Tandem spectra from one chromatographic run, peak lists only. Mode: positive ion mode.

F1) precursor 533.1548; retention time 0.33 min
127.0398 21
191.0393 72
200.0446 100
209.0479 33
261.0269 17
272.0656 51
279.0375 21
281.0719 83
362.0951 26
399.0799 19

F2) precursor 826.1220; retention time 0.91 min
188.0711 23
189.0757 3
205.0974 15
622.0278 100
623.0348 16

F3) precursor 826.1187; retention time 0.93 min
188.0704 28
203.0532 3
205.0970 17
622.0287 100
623.0303 14

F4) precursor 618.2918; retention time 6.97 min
265.0090 13
283.0187 33
339.2900 100
340.2926 20
441.2359 26
459.2486 13
475.9946 14
477.9890 25
540.0061 62
558.0172 22

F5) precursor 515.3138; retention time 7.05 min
104.1081 39
140.0691 9
146.9801 15
184.0734 9
313.2735 26
339.2911 6
459.2461 100
460.2514 14
475.2130 14
513.3477 5

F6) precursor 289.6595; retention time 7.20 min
104.1068 43
124.9973 16
131.0017 26
184.0725 100
198.9676 20
214.9389 24
216.9796 23
228.9778 15
240.0976 20
256.0016 39

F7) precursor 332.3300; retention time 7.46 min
117.0690 8
119.0854 100
120.0887 9
149.0611 13
212.2413 12
213.2393 5
332.3316 17

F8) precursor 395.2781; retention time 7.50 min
98.9866 5
155.0084 7
337.2045 5
395.2772 100

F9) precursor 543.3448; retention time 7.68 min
86.0979 5
104.1083 44
146.9812 25
341.3015 18
342.3141 5
487.2798 100
488.2840 18
506.3597 12
513.8057 6
543.3419 12

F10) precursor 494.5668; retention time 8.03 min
104.1088 5
184.0708 14
337.2052 3
339.2194 4
494.5673 100

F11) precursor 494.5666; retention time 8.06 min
140.0726 3
184.0742 11
279.2388 3
494.5677 100

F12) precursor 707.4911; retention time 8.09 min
184.0722 12
291.2299 3
704.4828 5
705.4900 10
707.4930 100

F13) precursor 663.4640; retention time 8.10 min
133.0867 2
184.0749 4
291.2358 2
503.4139 4
521.4228 5
522.4189 2
622.0314 7
663.4674 100

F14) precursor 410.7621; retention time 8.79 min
124.9996 4
163.0164 8
184.0694 4
258.0394 3
319.1958 13
337.2049 100
338.2083 17
339.2172 6
355.2152 11

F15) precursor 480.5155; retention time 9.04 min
184.0736 3
228.2330 4
256.2640 5
480.5137 100

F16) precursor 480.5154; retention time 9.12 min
85.1021 4
228.2336 6
256.2621 10
480.5150 100

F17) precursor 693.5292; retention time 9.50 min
282.2795 94
283.2829 15
313.2722 7
337.2725 3
353.2311 9
409.2607 4
599.5044 8
690.5005 39
691.5116 72
693.5276 100

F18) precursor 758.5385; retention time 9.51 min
184.0732 100
185.0769 4
599.5035 31
600.5075 15
601.5118 3

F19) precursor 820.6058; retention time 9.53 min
184.0733 100
185.0761 7
818.5908 4
820.6075 18

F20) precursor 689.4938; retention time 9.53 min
282.2795 60
283.2843 6
339.2890 9
351.2152 6
353.2329 8
409.2563 6
563.3808 5
686.4628 9
687.4797 39
689.4967 100

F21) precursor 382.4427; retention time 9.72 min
382.3849 4
382.4413 100

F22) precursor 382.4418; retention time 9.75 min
382.4406 100

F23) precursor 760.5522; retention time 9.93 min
184.0733 100
185.0769 7
308.2945 4
601.5190 90
602.5224 41
603.5269 8
757.5148 22
758.0199 18
758.5212 11
759.0244 3

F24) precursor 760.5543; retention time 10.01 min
183.1384 3
184.0731 100
185.0757 6
339.2881 4
599.5046 3
601.5189 29
602.5232 13
617.5146 21
618.5192 8
758.5655 5

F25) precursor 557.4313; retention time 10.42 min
161.0706 23
162.0593 4
165.0639 3
178.0485 3
189.0645 42
190.0684 8
207.0755 86
208.0790 11
539.4268 5
557.4318 100

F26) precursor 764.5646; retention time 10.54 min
184.0732 100
185.0761 17
186.0778 7
761.5880 12
762.5898 4
764.5651 11

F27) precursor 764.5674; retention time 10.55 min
184.0732 100
185.0764 16
186.0775 5
761.5866 9
762.5941 3
764.5651 13

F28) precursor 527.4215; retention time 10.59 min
155.0616 8
162.0571 4
164.0708 6
173.0715 26
175.0867 5
179.0830 7
191.0814 100
192.0851 13
524.6074 11
527.4194 42

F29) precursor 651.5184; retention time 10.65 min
279.2296 2
317.2060 3
337.2695 2
339.2528 5
339.2861 8
353.2709 2
371.2831 2
395.2756 2
649.4966 7
651.5165 100

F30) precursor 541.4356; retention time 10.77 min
155.0604 6
156.0672 6
173.0709 27
175.0861 6
176.0720 4
191.0820 100
192.0860 13
193.0960 3
282.2788 3
541.4369 39

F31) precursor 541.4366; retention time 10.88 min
148.0381 3
155.0603 6
156.0657 4
162.0536 4
173.0713 25
174.0742 4
175.0869 3
191.0813 100
192.0846 13
541.4373 42

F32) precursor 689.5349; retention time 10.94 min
282.2805 1
339.2888 2
351.2515 6
352.2552 2
363.2852 1
407.2832 3
408.2832 1
687.5128 1
689.5345 100

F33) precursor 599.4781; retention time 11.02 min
130.0643 19
157.0758 16
158.0600 19
159.0900 38
175.0878 81
203.0811 100
204.0835 20
221.0918 44
339.2899 17
340.2957 22

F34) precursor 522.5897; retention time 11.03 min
270.2796 8
270.3167 5
298.3079 4
520.5795 19
522.5930 100

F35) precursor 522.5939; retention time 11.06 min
254.2846 30
270.2878 28
271.2811 21
282.3145 23
298.3088 49
520.5812 100

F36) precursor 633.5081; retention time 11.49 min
339.2967 1
633.5065 100

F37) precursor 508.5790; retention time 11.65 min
254.2878 2
270.3131 2
284.2905 2
286.3086 2
493.5497 2
506.5723 2
508.5813 100

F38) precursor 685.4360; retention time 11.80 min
685.4359 100

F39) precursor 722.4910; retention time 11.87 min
495.2644 23
496.2775 5
551.3306 33
552.3329 12
607.3903 37
608.3962 18
663.4531 26
664.4552 13
685.4355 100
686.4380 26

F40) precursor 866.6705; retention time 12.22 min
865.6394 2
866.5327 3
866.6702 100

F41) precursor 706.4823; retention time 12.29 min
438.2800 7
706.4847 100

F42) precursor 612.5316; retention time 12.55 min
282.3172 6
612.5326 100

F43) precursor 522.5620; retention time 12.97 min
270.2815 5
270.3190 4
522.5654 100

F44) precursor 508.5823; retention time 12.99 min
256.3040 5
508.5817 100

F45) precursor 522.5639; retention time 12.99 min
270.3160 3
520.5810 5
522.5642 100

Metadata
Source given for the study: food metagenome
MS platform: maXis
Material: food and beverage
Extract: ethanol
Method: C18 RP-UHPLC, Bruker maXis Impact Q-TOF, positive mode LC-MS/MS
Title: Global Foodomics dataset 3500
